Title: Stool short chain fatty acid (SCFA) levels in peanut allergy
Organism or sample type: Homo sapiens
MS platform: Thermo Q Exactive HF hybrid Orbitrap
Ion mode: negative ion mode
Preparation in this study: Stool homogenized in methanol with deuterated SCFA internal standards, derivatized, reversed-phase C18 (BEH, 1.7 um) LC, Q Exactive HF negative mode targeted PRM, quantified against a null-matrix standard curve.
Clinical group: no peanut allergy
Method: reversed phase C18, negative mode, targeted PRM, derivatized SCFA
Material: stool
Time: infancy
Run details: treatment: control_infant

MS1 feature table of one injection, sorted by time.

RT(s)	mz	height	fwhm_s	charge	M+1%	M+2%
567	175.9678	5.2e3	10	-	-	-
567	254.9055	3.8e3	3	-	-	-
567	154.9226	1.1e4	11	-	-	-
567	280.8982	9.6e3	9	-	-	-
567	279.9545	9.5e3	11	-	-	-
567	304.9174	6.3e3	3	-	-	-
567	213.9105	6.2e3	10	-	-	-
567	305.9177	6.1e3	10	-	-	-
567	193.9260	5.6e3	11	-	-	-
567	225.9152	5.1e3	10	-	-	-
567	253.1443	3.7e3	5	-	-	-
567	217.8650	1.0e4	12	-	-	-
567	321.9035	5.3e3	10	-	-	-
567	283.9467	5.3e3	10	-	-	-
567	417.9250	4.2e3	5	-	-	-
567	230.9085	3.7e3	8	-	-	-
567	383.2075	5.5e3	2	-	-	-
567	185.0059	4.7e3	6	-	-	-
568	169.8327	1.0e4	8	-	-	-
568	179.0342	4.1e3	2	-	-	-
568	207.8773	3.7e3	3	-	-	-
568	490.0964	1.5e4	3	-	-	-
568	156.0656	5.5e3	10	-	-	-
568	255.8219	4.0e3	8	-	-	-
568	324.9425	4.0e3	4	-	-	-
568	330.8991	1.3e4	11	-	-	-
568	465.0743	6.3e3	3	-	-	-
568	162.0187	5.6e3	10	-	-	-
568	444.8909	4.9e3	8	-	-	-
568	288.9530	4.4e3	5	-	-	-
569	495.0883	2.3e4	3	1	18	-
569	300.0989	2.2e4	3	1	20	-
569	459.1271	2.1e4	4	1	19	-
569	215.0093	2.1e4	4	-	-	-
569	463.0776	1.4e4	3	-	-	-
569	297.9005	6.0e3	10	-	-	-
569	371.1532	2.5e4	10	-	-	-
569	267.9086	1.0e4	11	-	-	-
569	293.8847	8.8e3	11	-	-	-
569	475.1773	6.0e3	2	-	-	-
569	367.9064	5.2e3	9	-	-	-
569	219.9496	4.6e3	10	-	-	-
569	307.8748	4.3e3	9	-	-	-
570	299.9189	2.0e4	13	-	-	-
570	327.1635	8.9e3	3	-	-	-
570	397.8258	5.7e3	10	-	-	-
570	227.1285	6.8e3	3	-	-	-
570	433.8365	4.8e3	10	-	-	-
570	442.0038	9.5e3	2	-	-	-
570	174.9967	7.1e3	3	-	-	-
571	436.8770	1.6e4	2	-	-	-
571	353.2351	1.6e4	2	-	-	-
571	372.9015	1.5e4	4	-	-	-
571	235.9910	9.9e3	3	-	-	-
571	174.9149	5.8e3	2	-	-	-
571	355.1584	1.9e4	5	-	-	-
571	171.0654	1.2e4	13	-	-	-
571	363.9879	2.1e4	2	-	-	-
572	196.1164	2.2e4	4	-	-	-
572	414.0299	2.2e4	5	-	-	-
572	339.0478	2.0e4	3	-	-	-
572	376.0135	1.9e4	5	-	-	-
572	236.4748	1.8e4	2	-	-	-
572	303.1163	1.8e4	5	-	-	-
572	196.9463	1.7e4	7	-	-	-
572	286.1258	2.1e4	2	-	-	-
572	434.0278	2.0e4	3	-	-	-
572	393.1718	1.5e4	14	-	-	-
572	182.9765	1.2e4	6	-	-	-
572	352.1092	2.4e4	4	-	-	-
572	341.0165	2.2e4	4	-	-	-
572	278.0934	1.6e4	4	-	-	-
573	152.0455	2.6e4	4	-	-	-
573	327.1389	2.5e4	4	-	-	-
573	380.0509	2.5e4	3	-	-	-
573	349.0483	2.4e4	5	-	-	-
573	450.0373	1.7e4	5	-	-	-
573	387.0533	1.4e4	5	-	-	-
573	225.1433	1.6e4	5	-	-	-
574	375.0977	2.2e4	4	-	-	-
574	442.0038	1.2e4	2	-	-	-
574	176.9595	1.8e4	4	-	-	-
574	365.9844	1.4e4	2	-	-	-
575	272.8988	1.6e4	15	-	-	-
575	230.7660	1.2e4	4	-	-	-
575	335.8963	1.0e4	2	-	-	-
575	343.1220	7.1e3	4	-	-	-
576	429.1528	5.6e3	1	-	-	-
576	309.8700	5.4e3	11	-	-	-
576	188.9324	5.1e3	51	-	-	-
576	207.8776	4.4e3	14	-	-	-
576	186.9332	3.9e3	7	-	-	-
576	312.1360	2.3e4	3	-	-	-
576	380.1235	1.4e4	2	-	-	-
576	180.9293	5.3e3	5	-	-	-
576	466.8738	3.9e3	8	-	-	-
576	266.1306	2.0e4	3	-	-	-
577	352.9634	7.2e3	2	-	-	-
577	336.1757	1.4e4	5	-	-	-
577	227.1285	9.7e3	5	-	-	-
577	157.8711	6.4e3	5	-	-	-
577	174.9255	4.7e3	32	-	-	-
577	165.8935	4.0e3	15	-	-	-
577	492.8054	3.8e3	5	-	-	-
577	332.9319	3.8e3	3	-	-	-
577	469.2265	6.5e3	3	-	-	-
577	222.8987	4.9e3	63	-	-	-
577	319.8875	3.7e3	4	-	-	-
578	195.9247	4.3e3	6	-	-	-
578	159.8858	3.9e3	4	-	-	-
578	241.1441	1.9e4	10	-	-	-
578	151.0390	9.8e3	17	-	-	-
578	171.1018	4.0e3	4	-	-	-
578	437.8484	4.0e3	3	-	-	-
578	181.0156	4.8e3	10	-	-	-
578	166.9258	4.7e3	9	-	-	-
578	345.8641	4.0e3	8	-	-	-
578	235.9907	9.6e3	4	-	-	-
578	174.9965	5.7e3	6	-	-	-
578	393.8494	4.7e3	16	-	-	-
578	166.0136	4.6e3	8	-	-	-
578	347.0112	3.9e3	2	-	-	-
578	314.8507	3.7e3	10	-	-	-
579	355.8616	4.0e3	5	-	-	-
579	341.1427	1.3e4	9	1	29	-
579	239.0551	1.0e4	2	-	-	-
579	171.9798	8.0e3	4	-	-	-
579	225.1492	4.6e3	12	-	-	-
579	240.9105	4.2e3	15	-	-	-
579	254.9208	8.7e3	3	-	-	-
579	321.9425	5.1e3	32	-	-	-
579	213.0148	3.9e3	4	-	-	-
580	196.9462	1.2e4	3	-	-	-
580	261.0991	5.3e3	2	-	-	-
580	248.8996	4.7e3	8	-	-	-
580	171.8311	4.4e3	7	-	-	-
581	235.9899	8.7e3	2	-	-	-
581	316.1348	4.6e3	7	-	-	-
581	345.1553	3.9e3	4	-	-	-
581	454.8496	3.8e3	2	-	-	-
581	259.0682	4.7e3	2	-	-	-
582	156.8940	3.8e3	15	-	-	-
582	369.8607	4.1e3	7	-	-	-
582	181.9464	3.8e3	10	-	-	-
582	437.2756	1.9e4	13	-	-	-
582	174.9144	6.6e3	5	-	-	-
582	181.0861	4.4e3	11	-	-	-
582	180.9291	4.8e3	39	-	-	-
582	295.8817	4.1e3	12	-	-	-
583	355.1584	1.5e4	8	-	-	-
583	423.6970	1.0e4	4	2	65	-
583	157.8713	5.6e3	7	-	-	-
583	182.9878	4.6e3	29	-	-	-
583	324.8586	4.6e3	5	-	-	-
583	437.8484	4.1e3	8	-	-	-
583	209.8332	4.0e3	9	-	-	-
583	239.1887	3.8e3	3	-	-	-
583	382.8613	4.1e3	9	-	-	-
583	476.1090	4.9e3	2	-	-	-
583	440.1323	1.5e4	3	-	-	-
583	315.0735	1.1e4	3	-	-	-
583	273.9233	5.2e3	48	-	-	-
583	244.9475	4.1e3	15	-	-	-
584	432.0852	5.9e3	3	-	-	-
584	319.0955	5.2e3	3	-	-	-
584	336.1565	4.9e3	3	-	-	-
584	311.8518	4.2e3	12	-	-	-
584	207.9840	4.0e3	18	-	-	-
584	235.9901	9.5e3	4	-	-	-
584	174.9963	6.1e3	4	-	-	-
584	184.8890	4.0e3	11	-	-	-
584	288.9531	4.5e3	47	-	-	-
584	375.1846	3.8e3	2	-	-	-
584	154.9318	3.7e3	10	-	-	-
584	352.8721	4.4e3	28	-	-	-
584	159.1017	3.8e3	28	-	-	-
585	259.8558	4.0e3	7	-	-	-
585	438.2790	5.4e3	13	-	-	-
585	327.8591	3.9e3	28	-	-	-
585	475.8371	3.8e3	2	-	-	-
585	171.8310	5.6e3	4	-	-	-
585	431.2287	4.5e3	2	-	-	-
585	394.1750	4.3e3	7	-	-	-
585	199.0969	4.2e3	10	-	-	-
585	150.9458	4.2e3	16	-	-	-
585	160.9145	3.9e3	5	-	-	-
586	235.8614	9.4e3	4	-	-	-
586	157.8714	5.0e3	4	-	-	-
586	498.2896	1.0e4	3	-	-	-
586	255.0369	9.7e3	3	-	-	-
587	343.1584	1.7e4	4	-	-	-
587	307.0377	6.5e3	4	-	-	-
587	360.1726	1.1e4	3	-	-	-
587	157.8715	5.6e3	3	-	-	-
587	285.1707	3.9e3	2	-	-	-
587	458.8616	3.8e3	2	-	-	-
587	324.9425	3.7e3	3	-	-	-
588	334.9112	4.0e3	2	-	-	-
588	336.0449	1.1e4	3	-	-	-
588	184.8949	4.4e3	17	-	-	-
589	457.1114	4.2e3	2	-	-	-
589	285.0477	4.2e3	2	-	-	-
589	319.8876	3.9e3	10	-	-	-
589	154.0135	3.8e3	9	-	-	-
589	481.3171	4.9e3	2	-	-	-
589	183.9124	4.3e3	10	-	-	-
589	454.8498	3.9e3	4	-	-	-
589	392.8694	3.8e3	5	-	-	-
590	475.2677	2.4e4	3	1	31	-
590	174.9962	6.0e3	8	-	-	-
590	154.9730	5.3e3	30	-	-	-
590	437.8484	5.0e3	38	-	-	-
590	443.2570	7.1e3	3	-	-	-
590	316.1348	4.9e3	11	-	-	-
590	270.0288	5.8e3	2	-	-	-
590	315.8332	4.2e3	30	-	-	-
590	265.0306	3.9e3	9	-	-	-
591	348.0449	1.7e4	3	-	-	-
591	254.1759	7.1e3	3	-	-	-
591	190.0614	6.7e3	3	-	-	-
591	379.9828	4.1e3	2	-	-	-
591	195.9239	3.9e3	6	-	-	-
591	210.9158	3.9e3	3	-	-	-
591	234.0518	1.3e4	3	-	-	-
591	196.9462	1.3e4	2	-	-	-
591	235.8624	9.3e3	4	-	-	-
591	297.0477	8.0e3	2	-	-	-
591	160.9145	4.2e3	5	-	-	-
591	356.8877	3.9e3	5	-	-	-
591	353.2004	4.0e3	20	-	-	-
591	280.0574	3.7e3	2	-	-	-
592	237.8972	4.4e3	10	-	-	-
592	157.8714	5.5e3	3	-	-	-
592	382.8613	3.9e3	9	-	-	-
592	187.1332	4.2e3	2	-	-	-
592	297.2436	4.1e3	6	-	-	-
593	181.0156	4.9e3	9	-	-	-
593	321.9115	4.1e3	10	-	-	-
593	235.9902	9.8e3	9	-	-	-
593	157.8715	7.0e3	3	-	-	-
593	370.9742	6.4e3	4	-	-	-
593	385.0907	6.1e3	2	-	-	-
593	410.8602	4.2e3	22	-	-	-
593	372.0136	4.1e3	3	-	-	-
594	482.9982	7.4e3	3	-	-	-
594	388.0243	5.7e3	3	-	-	-
594	271.0858	1.8e4	3	1	27	-
594	316.0937	7.2e3	3	-	-	-
594	180.8117	4.5e3	2	-	-	-
594	197.0601	6.9e3	3	-	-	-
594	263.8893	4.0e3	29	-	-	-
594	367.9876	7.0e3	3	-	-	-
594	171.8311	5.2e3	9	-	-	-
594	415.0109	4.8e3	2	-	-	-
594	369.9849	4.4e3	2	-	-	-
594	354.8957	4.2e3	10	-	-	-
594	154.9318	3.9e3	6	-	-	-
594	369.8609	3.9e3	16	-	-	-
595	235.8613	1.0e4	3	-	-	-
595	234.7612	8.4e3	3	-	-	-
595	355.1220	4.3e3	5	-	-	-
595	166.0136	3.9e3	32	-	-	-
595	385.8735	3.8e3	15	-	-	-
595	395.1509	6.6e3	8	-	-	-
595	375.8440	3.7e3	6	-	-	-
595	327.1272	5.4e3	13	-	-	-
595	387.1146	4.3e3	5	-	-	-
596	290.8986	4.2e3	6	-	-	-
596	475.8373	3.8e3	5	-	-	-
596	325.1658	5.3e3	8	-	-	-
596	334.9113	4.6e3	7	-	-	-
596	324.8587	4.5e3	31	-	-	-
596	371.1533	2.3e4	8	1	21	-
596	355.8616	4.7e3	15	-	-	-
596	235.9902	9.8e3	4	-	-	-
596	157.8714	6.2e3	2	-	-	-
596	174.9960	6.1e3	10	-	-	-
596	356.8877	4.1e3	10	-	-	-
596	265.0305	3.7e3	12	-	-	-
597	264.1181	7.3e3	3	-	-	-
597	297.2434	4.3e3	4	-	-	-
597	310.1237	5.5e3	2	-	-	-
598	171.8307	4.9e3	2	-	-	-
598	174.0012	4.2e3	7	-	-	-
598	228.9599	4.7e3	6	-	-	-
598	259.8559	4.2e3	21	-	-	-
598	160.8917	4.1e3	19	-	-	-
598	319.8877	4.0e3	6	-	-	-
598	385.1329	3.7e3	3	-	-	-
598	207.8772	3.8e3	9	-	-	-
598	385.1692	3.8e3	4	-	-	-
598	165.8935	3.7e3	8	-	-	-
599	341.1429	9.8e3	5	-	-	-
599	274.8855	3.8e3	15	-	-	-
599	266.0782	6.3e3	3	-	-	-
599	150.9458	3.8e3	13	-	-	-
600	157.8711	5.1e3	5	-	-	-
600	466.8739	3.7e3	19	-	-	-
600	336.1757	1.1e4	5	-	-	-
600	331.0797	1.0e4	3	-	-	-
600	209.8332	4.3e3	20	-	-	-
600	319.1137	4.3e3	2	-	-	-
600	166.9258	3.8e3	15	-	-	-
600	171.8312	6.1e3	4	-	-	-
600	345.1554	5.1e3	6	-	-	-
600	187.9337	4.1e3	13	-	-	-
600	210.9831	3.7e3	4	-	-	-
600	251.1262	1.4e4	3	-	-	-
600	375.1812	5.6e3	3	-	-	-
601	345.1714	8.6e3	19	-	-	-
601	287.9126	3.7e3	12	-	-	-
601	329.1757	1.5e4	3	1	25	-
601	399.0005	3.9e3	2	-	-	-
602	353.0925	4.2e3	2	-	-	-
602	157.8713	4.6e3	3	-	-	-
602	421.0800	4.4e3	2	-	-	-
602	258.9359	4.8e3	10	-	-	-
603	256.9389	6.0e3	10	-	-	-
603	181.0155	4.6e3	38	-	-	-
603	344.2288	5.9e3	2	-	-	-
603	444.8910	5.4e3	44	-	-	-
603	171.8311	5.4e3	3	-	-	-
603	190.9481	2.1e4	10	-	-	-
603	387.8753	5.2e3	54	-	-	-
604	294.9855	4.0e3	2	-	-	-
604	443.1685	8.4e3	3	-	-	-
604	185.0060	4.2e3	32	-	-	-
604	366.8747	4.6e3	10	-	-	-
605	228.9599	3.7e3	2	-	-	-
605	171.8311	5.3e3	4	-	-	-
605	208.0358	4.0e3	2	-	-	-
605	414.1168	1.2e4	2	-	-	-
605	393.1354	4.8e3	8	-	-	-
605	195.9240	4.0e3	13	-	-	-
606	210.0958	2.0e4	5	-	-	-
606	196.9462	1.1e4	3	-	-	-
606	324.0892	5.4e3	5	-	-	-
606	329.9230	4.7e3	2	-	-	-
606	192.9449	4.3e3	10	-	-	-
606	417.9250	4.0e3	14	-	-	-
606	332.9319	3.7e3	7	-	-	-
606	215.9297	1.7e4	3	-	-	-
606	217.9277	1.5e4	3	-	-	-
606	235.9903	9.5e3	3	-	-	-
606	426.1170	4.9e3	2	-	-	-
606	256.1017	4.3e3	4	-	-	-
606	352.8720	3.9e3	2	-	-	-
606	207.9840	3.8e3	5	-	-	-
606	331.9210	5.6e3	2	-	-	-
607	354.8957	3.8e3	5	-	-	-
607	341.0948	9.9e3	3	-	-	-
607	368.1139	5.6e3	2	-	-	-
607	488.0809	4.8e3	21	-	-	-
607	237.9073	4.7e3	8	-	-	-
607	376.2010	4.3e3	2	-	-	-
607	330.0844	2.0e4	3	-	-	-
607	227.0418	7.3e3	4	-	-	-
607	297.0620	4.9e3	13	-	-	-
607	338.8256	1.4e4	5	-	-	-
607	419.1113	1.0e4	3	-	-	-
607	444.0774	7.8e3	3	-	-	-
608	342.8211	1.5e4	4	-	-	-
608	165.0426	1.2e4	3	-	-	-
608	434.1312	4.3e3	2	-	-	-
608	316.1348	4.2e3	3	-	-	-
608	423.1460	4.6e3	3	-	-	-
608	299.1862	3.9e3	9	-	-	-
608	343.1219	5.7e3	5	-	-	-
608	154.9318	4.1e3	4	-	-	-
608	377.2729	4.1e3	15	-	-	-
608	356.8876	3.7e3	3	-	-	-
608	338.1914	1.0e4	3	-	-	-
608	363.9523	8.3e3	2	-	-	-
608	157.8713	6.3e3	6	-	-	-
608	183.9124	4.5e3	32	-	-	-
609	361.9546	1.0e4	3	-	-	-
609	235.9900	9.3e3	3	-	-	-
609	174.9962	6.3e3	7	-	-	-
609	297.2435	5.2e3	6	-	-	-
609	269.1394	4.3e3	6	-	-	-
609	175.8864	4.0e3	4	-	-	-
610	378.0489	5.4e3	3	-	-	-
610	339.1270	4.8e3	3	-	-	-
610	180.0406	3.8e3	2	-	-	-
610	460.0861	3.8e3	11	-	-	-
610	309.1707	3.8e3	2	-	-	-
610	190.9480	8.6e3	3	-	-	-
610	463.2235	7.0e3	2	-	-	-
610	321.9425	4.0e3	10	-	-	-
610	174.9255	3.8e3	7	-	-	-
610	441.2413	1.7e4	2	1	28	30
610	263.8893	3.9e3	7	-	-	-
611	169.0861	6.0e3	8	-	-	-
611	171.8311	5.8e3	3	-	-	-
611	297.0620	5.3e3	3	-	-	-
611	243.1235	5.0e3	23	-	-	-
611	427.1108	5.0e3	26	-	-	-
611	375.8442	4.0e3	5	-	-	-
611	245.1393	4.0e3	3	-	-	-
611	234.7611	3.8e3	2	-	-	-
